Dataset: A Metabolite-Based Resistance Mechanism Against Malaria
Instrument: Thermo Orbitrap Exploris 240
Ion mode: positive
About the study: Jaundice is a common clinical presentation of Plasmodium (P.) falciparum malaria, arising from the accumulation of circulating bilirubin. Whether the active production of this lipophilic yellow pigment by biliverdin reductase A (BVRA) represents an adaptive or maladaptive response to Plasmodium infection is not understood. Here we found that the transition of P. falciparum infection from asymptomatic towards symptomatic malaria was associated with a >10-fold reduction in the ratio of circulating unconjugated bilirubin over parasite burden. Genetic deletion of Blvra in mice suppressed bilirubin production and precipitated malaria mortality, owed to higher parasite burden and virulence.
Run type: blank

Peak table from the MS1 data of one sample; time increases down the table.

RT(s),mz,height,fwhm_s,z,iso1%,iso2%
977,185.9774,1.4e4,8,-,-,-
977,378.3569,1.3e4,7,-,-,-
978,721.1914,4.2e4,7,-,-,-
979,844.4400,4.6e4,14,-,-,-
979,797.4218,3.7e4,4,-,-,-
979,891.1177,3.4e4,16,-,-,-
979,798.2628,2.2e4,9,-,-,-
979,171.1375,1.5e4,18,-,-,-
979,152.0702,1.3e4,10,-,-,-
979,796.8947,5.8e4,8,-,-,-
979,857.5682,4.9e4,19,-,-,-
979,757.5014,4.5e4,6,-,-,-
979,757.4007,3.5e4,8,-,-,-
979,857.7679,3.2e4,23,-,-,-
979,779.7907,3.0e4,9,-,-,-
979,893.0558,2.7e4,8,-,-,-
979,800.3130,2.4e4,8,-,-,-
979,842.2203,2.4e4,18,-,-,-
979,894.1128,2.4e4,7,-,-,-
979,233.1855,1.7e4,250,-,-,-
979,452.3208,1.5e4,9,-,-,-
979,121.0871,1.2e4,5,-,-,-
980,799.1043,3.1e4,15,-,-,-
980,843.9437,2.5e4,12,-,-,-
980,128.1431,1.9e4,22,-,-,-
980,310.2218,1.5e4,15,-,-,-
980,202.1797,1.2e4,6,-,-,-
981,759.4009,3.9e4,11,-,-,-
981,779.6991,3.3e4,6,-,-,-
981,85.0758,1.8e4,10,-,-,-
982,759.4510,4.2e4,16,-,-,-
982,841.7221,2.8e4,6,-,-,-
982,844.3843,2.3e4,7,-,-,-
982,721.3821,2.2e4,14,-,-,-
982,139.0496,1.8e4,5,-,-,-
982,420.3310,1.7e4,11,-,-,-
982,94.0649,1.4e4,27,-,-,-
983,757.3497,4.2e4,17,-,-,-
983,759.5003,3.6e4,8,-,-,-
983,757.2009,3.1e4,16,-,-,-
983,75.0551,2.6e4,456,-,-,-
984,799.1570,4.4e4,7,-,-,-
984,802.4693,1.8e4,12,-,-,-
984,841.8866,1.8e4,8,2,124,-
985,145.9540,2.6e4,141,-,-,-
985,195.9930,1.7e4,104,-,-,-
985,267.1714,1.5e4,27,-,-,-
985,273.9164,1.3e4,5,-,-,-
985,442.3364,1.3e4,8,-,-,-
986,843.8878,2.7e4,8,-,-,-
986,779.3347,2.4e4,15,-,-,-
986,293.1952,1.4e4,16,-,-,-
986,301.8749,1.4e4,7,-,-,-
986,177.9513,1.4e4,19,-,-,-
987,800.2079,3.4e4,6,-,-,-
987,799.4216,3.2e4,28,-,-,-
987,892.8789,1.8e4,6,-,-,-
987,759.6005,1.4e4,5,-,-,-
988,890.5280,6.1e4,10,-,-,-
988,797.3691,4.5e4,12,-,-,-
988,759.5519,3.9e4,9,-,-,-
988,292.8869,2.3e4,120,-,-,-
989,797.3164,4.8e4,18,-,-,-
989,893.2911,1.9e4,7,-,-,-
989,244.1538,1.7e4,17,-,-,-
989,98.0961,1.4e4,8,-,-,-
990,844.6616,3.2e4,17,-,-,-
990,760.4983,1.8e4,9,-,-,-
990,302.1956,1.1e4,12,-,-,-
991,843.7219,3.6e4,16,-,-,-
991,799.0512,3.4e4,8,-,-,-
991,800.1022,2.5e4,17,-,-,-
991,844.6062,2.5e4,5,-,-,-
991,296.2426,1.8e4,29,-,-,-
991,98.0710,1.7e4,50,-,-,-
991,182.9807,1.6e4,23,-,-,-
991,111.5189,1.6e4,18,-,-,-
991,307.8921,1.4e4,15,-,-,-
991,843.5551,5.3e4,8,-,-,-
991,759.3503,3.3e4,20,-,-,-
991,181.9879,2.5e4,270,-,-,-
991,797.4736,2.4e4,11,-,-,-
991,127.0863,2.1e4,190,-,-,-
991,400.3049,1.4e4,20,-,-,-
991,452.3210,1.4e4,7,-,-,-
991,202.9983,1.3e4,17,-,-,-
992,796.8417,4.0e4,10,1,54,-
992,800.2592,3.8e4,6,-,-,-
992,779.6077,3.7e4,31,-,-,-
993,757.3005,4.3e4,19,-,-,-
993,844.3849,3.6e4,10,3,84,-
993,844.2729,2.0e4,7,-,-,-
993,850.3333,1.9e4,7,-,-,-
993,709.5133,1.7e4,27,-,-,-
994,890.9996,5.2e4,23,-,-,-
994,841.7791,2.6e4,14,-,-,-
994,846.9385,2.3e4,9,-,-,-
994,163.1325,2.0e4,180,-,-,-
994,850.2160,1.8e4,8,-,-,-
994,84.9594,1.8e4,28,-,-,-
995,840.9983,2.8e4,14,-,-,-
995,759.5006,2.8e4,8,-,-,-
995,757.0984,2.5e4,11,-,-,-
995,760.0449,2.3e4,6,-,-,-
995,138.0910,1.4e4,15,-,-,-
995,155.1063,1.2e4,8,-,-,-
996,796.9477,5.6e4,7,-,-,-
996,841.6658,2.8e4,20,-,-,-
996,799.5796,2.5e4,24,-,-,-
996,277.2003,1.7e4,69,-,-,-
996,145.0968,1.5e4,40,-,-,-
996,299.1822,1.4e4,13,-,-,-
997,799.3156,6.4e4,5,-,-,-
997,85.0758,1.6e4,7,-,-,-
998,890.5871,4.6e4,33,-,-,-
998,757.4513,3.1e4,7,-,-,-
998,891.1766,2.6e4,8,-,-,-
998,799.9962,2.5e4,10,-,-,-
998,857.8684,2.2e4,8,-,-,-
998,100.9667,1.4e4,15,-,-,-
998,306.3060,1.2e4,6,-,-,-
999,843.7787,3.0e4,15,-,-,-
999,540.4459,1.8e4,50,-,-,-
1000,800.1556,3.8e4,11,-,-,-
1000,799.2629,3.0e4,23,-,-,-
1000,842.2207,2.2e4,5,2,125,-
1000,293.1953,1.5e4,8,-,-,-
1001,759.2999,4.3e4,14,-,-,-
1001,799.1036,2.9e4,14,-,-,-
1001,759.3998,2.2e4,10,-,-,-
1002,759.4502,3.4e4,8,-,-,-
1002,89.0788,1.3e4,7,-,-,-
1003,799.2109,3.8e4,11,-,-,-
1003,799.1576,3.1e4,18,-,-,-
1003,802.4175,1.7e4,12,-,-,-
1003,388.3161,1.6e4,24,-,-,-
1003,183.1488,1.4e4,30,-,-,-
1003,301.2043,1.4e4,5,-,-,-
1004,799.3691,5.1e4,7,-,-,-
1004,840.3852,2.6e4,9,-,-,-
1004,798.3659,1.6e4,7,-,-,-
1004,779.6989,4.3e4,33,-,-,-
1004,779.7905,4.1e4,15,-,-,-
1004,890.4678,3.1e4,9,-,-,-
1004,762.3467,1.2e4,10,-,-,-
1005,153.0325,5.5e4,36,-,-,-
1005,843.6665,5.4e4,13,-,-,-
1005,121.0871,1.6e4,27,-,-,-
1006,844.4950,3.4e4,5,2,110,-
1006,757.4009,3.0e4,15,-,-,-
1006,891.1170,2.4e4,15,-,-,-
1006,155.0298,2.1e4,35,-,-,-
1006,840.6086,2.0e4,19,-,-,-
1006,842.1644,1.9e4,7,-,-,-
1006,128.0190,1.8e4,20,-,-,-
1006,187.9809,1.7e4,66,-,-,-
1006,796.7894,1.7e4,16,-,-,-
1006,378.3570,1.3e4,10,-,-,-
1007,843.7230,5.7e4,6,1,50,-
1007,894.0527,4.2e4,3,-,-,-
1007,842.3317,3.2e4,11,-,-,-
1007,757.2505,3.1e4,21,-,-,-
1007,182.9806,1.6e4,39,-,-,-
1008,779.4255,3.5e4,7,-,-,-
1008,843.9433,3.1e4,7,-,-,-
1008,891.0597,2.3e4,9,-,-,-
1008,159.1124,2.2e4,349,-,-,-
1008,800.4188,2.2e4,8,-,-,-
1008,298.9653,1.7e4,25,-,-,-
1008,849.3858,1.3e4,7,-,-,-
1009,890.9411,5.5e4,6,-,-,-
1009,846.8288,3.8e4,4,-,-,-
1009,326.9240,2.1e4,26,-,-,-
1009,842.5540,1.9e4,11,-,-,-
1009,759.2209,1.5e4,12,-,-,-
1010,779.6074,3.3e4,19,-,-,-
1010,779.5164,3.0e4,13,-,-,-
1010,185.9774,1.6e4,31,-,-,-
1010,267.1714,1.2e4,10,-,-,-
1010,801.7332,1.1e4,6,-,-,-
1011,169.0454,5.3e4,34,-,-,-
1011,843.3884,1.9e4,5,2,160,-
1011,805.5781,1.8e4,8,-,-,-
1011,800.3133,1.6e4,9,-,-,-
1011,341.2427,1.5e4,12,-,-,-
1011,319.2836,1.4e4,6,-,-,-
1012,110.0084,3.2e4,34,-,-,-
1012,182.9847,3.1e4,148,-,-,-
1012,802.1524,2.2e4,9,-,-,-
1012,85.0758,1.5e4,7,-,-,-
1012,242.2838,1.3e4,10,-,-,-
1013,757.2012,3.3e4,7,-,-,-
1013,842.9972,1.9e4,7,-,-,-
1013,797.5288,1.7e4,9,-,-,-
1013,452.3209,1.6e4,23,-,-,-
1013,857.8693,1.5e4,6,-,-,-
1014,299.9630,4.0e4,31,-,-,-
1014,799.2635,3.9e4,6,-,-,-
1014,152.0382,2.1e4,38,-,-,-
1014,254.1593,1.4e4,24,-,-,-
1015,797.3164,4.7e4,6,-,-,-
1015,779.3354,2.0e4,10,-,-,-
1015,798.3664,1.7e4,6,-,-,-
1016,842.8302,2.5e4,13,-,-,-
1016,891.9376,1.6e4,7,-,-,-
1016,250.1772,1.3e4,7,-,-,-
1016,844.8311,2.2e4,9,-,-,-
1016,842.6102,1.9e4,10,-,-,-
1016,801.2553,1.9e4,7,-,-,-
1016,842.3878,1.8e4,22,-,-,-
1016,520.3316,1.8e4,21,-,-,-
1016,844.9408,1.8e4,14,-,-,-
1016,206.0664,1.3e4,17,-,-,-
1017,796.8943,4.9e4,6,-,-,-
1017,802.3126,2.0e4,5,-,-,-
1018,890.4085,2.0e4,6,-,-,-
1018,600.4669,1.4e4,7,-,-,-
1018,169.0968,1.3e4,14,-,-,-
1018,257.1783,1.2e4,16,-,-,-
1019,857.1672,4.4e4,16,-,-,-
1019,844.4401,2.7e4,15,-,-,-
1019,891.8791,2.1e4,8,-,-,-
1019,173.1168,1.3e4,18,-,-,-
1020,759.1985,3.9e4,9,-,-,-
1020,892.1161,3.8e4,5,-,-,-
1020,846.8843,1.3e4,7,-,-,-
1021,890.9988,4.6e4,23,-,-,-
1021,893.9978,2.4e4,6,-,-,-
1021,299.1822,1.6e4,42,-,-,-
1021,128.1431,1.3e4,7,-,-,-
1021,614.4824,1.3e4,17,-,-,-
1022,841.7782,3.4e4,9,-,-,-
1022,757.1504,3.3e4,9,-,-,-
1022,757.1005,2.3e4,10,-,-,-
1022,293.1953,1.7e4,7,-,-,-
1022,158.9609,1.3e4,17,-,-,-
1023,841.1106,5.4e4,5,-,-,-
1023,799.1043,4.1e4,12,-,-,-
1023,798.1047,2.4e4,10,-,-,-
1023,104.1067,2.2e4,73,-,-,-
1023,843.9970,1.9e4,11,-,-,-
1023,326.3774,1.5e4,11,-,-,-
1023,97.0394,1.5e4,43,-,-,-
1024,841.0547,3.9e4,34,-,-,-
1024,721.3351,2.7e4,13,-,-,-
1024,388.3162,1.6e4,14,-,-,-
1025,796.7885,2.9e4,8,-,-,-
1025,845.9399,2.7e4,8,-,-,-
1025,76.0755,1.8e4,74,-,-,-
1025,319.2834,1.0e4,6,-,-,-
1026,894.0537,2.6e4,16,-,-,-
1026,88.1118,1.5e4,30,-,-,-
1027,242.2837,1.3e4,16,-,-,-
1028,797.3159,5.1e4,17,-,-,-
1028,759.2499,4.0e4,10,-,-,-
1028,843.4988,3.0e4,8,-,-,-
1028,759.5018,3.0e4,17,-,-,-
1028,842.1631,2.4e4,9,-,-,-
1028,244.1538,1.5e4,36,-,-,-
1028,800.0476,3.1e4,8,-,-,-
1028,842.8870,2.9e4,6,-,-,-
1028,857.6685,2.8e4,6,-,-,-
1028,185.9774,1.4e4,14,-,-,-
1028,208.0388,1.2e4,9,-,-,-
1029,890.6451,6.1e4,14,-,-,-
1029,799.2632,4.3e4,14,-,-,-
1029,841.7217,2.0e4,12,-,-,-
1029,800.3658,1.9e4,11,-,-,-
1029,139.0498,1.7e4,55,-,-,-
1029,400.3048,1.6e4,9,-,-,-
1029,202.1797,1.6e4,41,-,-,-
1030,192.9758,5.4e4,61,-,-,-
1030,843.8305,2.5e4,10,-,-,-
1030,799.9426,2.3e4,8,-,-,-
1030,890.4108,1.9e4,8,-,-,-
1030,220.9341,1.4e4,50,-,-,-
1030,85.0758,1.1e4,6,-,-,-
1031,759.3007,4.2e4,18,-,-,-
1031,168.1227,4.2e4,321,-,-,-
1031,799.2104,4.0e4,10,-,-,-
1031,840.9987,3.3e4,6,-,-,-
1031,844.4952,2.7e4,12,-,-,-
1031,801.4673,1.3e4,8,-,-,-
1032,757.2999,5.2e4,3,-,-,-
1032,254.1593,1.5e4,15,-,-,-
1033,194.9746,3.8e4,64,-,-,-
1033,841.6661,2.8e4,8,-,-,-
1033,100.9666,1.4e4,6,-,-,-
1034,797.2635,4.1e4,15,-,-,-
1034,759.4003,3.3e4,12,-,-,-
1034,843.3894,1.9e4,6,-,-,-
1034,803.5238,1.9e4,7,-,-,-
1035,210.1121,3.7e4,278,-,-,-
1035,891.1178,2.6e4,6,-,-,-
1035,843.7770,2.0e4,14,-,-,-
1035,79.0210,1.5e4,11,-,-,-
1035,241.1834,1.3e4,8,-,-,-
1035,98.0598,1.2e4,5,-,-,-
1035,101.1070,1.2e4,7,-,-,-
1036,890.5868,6.1e4,9,-,-,-
1036,759.5519,3.3e4,4,-,-,-
1036,149.9525,3.0e4,59,-,-,-
1036,800.1018,2.0e4,6,-,-,-
1036,109.0758,1.7e4,8,-,-,-
1036,360.8742,1.5e4,38,-,-,-
1036,893.0585,1.5e4,9,-,-,-
1037,844.3846,3.8e4,6,3,82,-
1037,757.2500,3.1e4,8,-,-,-
1037,857.5686,3.0e4,13,-,-,-
1037,124.0866,2.8e4,288,-,-,-
1037,799.4750,2.6e4,14,-,-,-
1037,843.9421,2.0e4,8,-,-,-
1037,798.5777,1.7e4,13,-,-,-
1037,292.8869,1.6e4,32,-,-,-
1038,797.1055,6.4e4,11,-,-,-
1038,796.9473,5.0e4,13,-,-,-
1038,843.5546,4.3e4,13,-,-,-
1038,757.4004,3.4e4,7,-,-,-
1038,800.2606,2.1e4,10,-,-,-
1038,796.2621,2.0e4,4,-,-,-
1038,151.9493,1.8e4,38,-,-,-
1038,95.0601,1.5e4,55,-,-,-
1038,116.1261,1.2e4,5,-,-,-
1038,144.0653,1.1e4,16,-,-,-
1039,890.8823,5.8e4,7,-,-,-
1039,893.3500,2.3e4,12,-,-,-
1039,277.1042,1.8e4,43,-,-,-
1040,843.7209,4.0e4,6,-,-,-
1040,759.6010,3.3e4,5,-,-,-
1040,842.4970,3.1e4,9,-,-,-
1040,813.2668,2.0e4,6,-,-,-
1040,250.1773,1.3e4,15,-,-,-
1040,844.0015,2.0e4,6,-,-,-
1040,193.9733,1.5e4,22,-,-,-
1040,173.1281,1.4e4,32,-,-,-
1041,844.4403,1.8e4,5,3,91,-
1041,758.3999,1.7e4,6,-,-,-
1042,857.6689,2.8e4,7,-,-,-
1042,177.1383,1.5e4,48,-,-,-
1043,139.0498,1.8e4,11,-,-,-
1043,121.0871,1.5e4,39,-,-,-
1044,182.9807,1.4e4,22,-,-,-
1046,183.0778,2.1e4,176,-,-,-
1046,335.9088,1.4e4,29,-,-,-
1046,280.2113,1.2e4,30,-,-,-
1047,111.5189,1.2e4,8,-,-,-
1047,286.2372,1.2e4,56,-,-,-
1047,79.9895,1.1e4,7,-,-,-
1047,179.1175,1.1e4,31,-,-,-
1048,114.1104,1.9e4,68,-,-,-
1048,199.9987,1.3e4,31,-,-,-
1048,132.0652,1.1e4,55,-,-,-
1048,274.2565,1.0e4,6,-,-,-
1049,89.0788,1.3e4,50,-,-,-
1049,351.8433,1.2e4,25,-,-,-
1050,214.1798,1.2e4,30,-,-,-
1050,177.1131,1.2e4,11,-,-,-
1051,141.1384,1.7e4,27,-,-,-
1051,79.0210,1.1e4,42,-,-,-
1052,323.8659,1.2e4,9,-,-,-
1052,243.2062,1.1e4,7,-,-,-
1052,124.0754,1.1e4,30,-,-,-
1052,238.2008,2.3e4,155,-,-,-
1052,98.0962,1.7e4,31,-,-,-
1052,169.1332,1.4e4,39,-,-,-
1052,98.0598,1.3e4,34,-,-,-
1052,327.0075,1.2e4,15,-,-,-
1052,342.2996,1.1e4,9,-,-,-
1052,280.0962,1.1e4,13,-,-,-
1052,185.1281,1.1e4,22,-,-,-
1052,215.9829,9.6e3,7,-,-,-
1053,185.1838,1.4e4,28,-,-,-
1054,139.0497,1.3e4,7,-,-,-
1054,180.1015,1.2e4,7,-,-,-
1054,186.1121,1.1e4,12,-,-,-
1055,89.1071,2.2e4,43,-,-,-
1055,324.8825,1.5e4,53,-,-,-
1056,143.1540,5.3e4,28,-,-,-
1056,116.1261,2.2e4,22,-,-,-
1056,158.1649,2.1e4,23,-,-,-
1056,96.0805,1.1e4,31,-,-,-
1057,75.0933,3.4e4,56,-,-,-
1057,448.2897,1.2e4,14,-,-,-
1057,329.0045,1.2e4,73,-,-,-
1057,171.1852,1.1e4,13,-,-,-
1057,258.2059,1.1e4,32,-,-,-
1057,178.0351,1.0e4,43,-,-,-
1057,373.3053,1.0e4,12,-,-,-
1057,332.3433,9.9e3,16,-,-,-
1059,196.1539,4.1e4,152,-,-,-
1059,183.1488,1.8e4,55,-,-,-
1059,101.1071,1.5e4,21,-,-,-
1059,238.9069,1.3e4,29,-,-,-
1059,686.1993,1.2e4,55,-,-,-
1059,238.1645,1.1e4,32,-,-,-
1060,177.9513,1.2e4,10,-,-,-
1060,323.2616,1.1e4,21,-,-,-
1062,145.1696,1.8e4,23,-,-,-
1062,103.1308,1.4e4,51,-,-,-
1062,74.1047,1.3e4,21,-,-,-
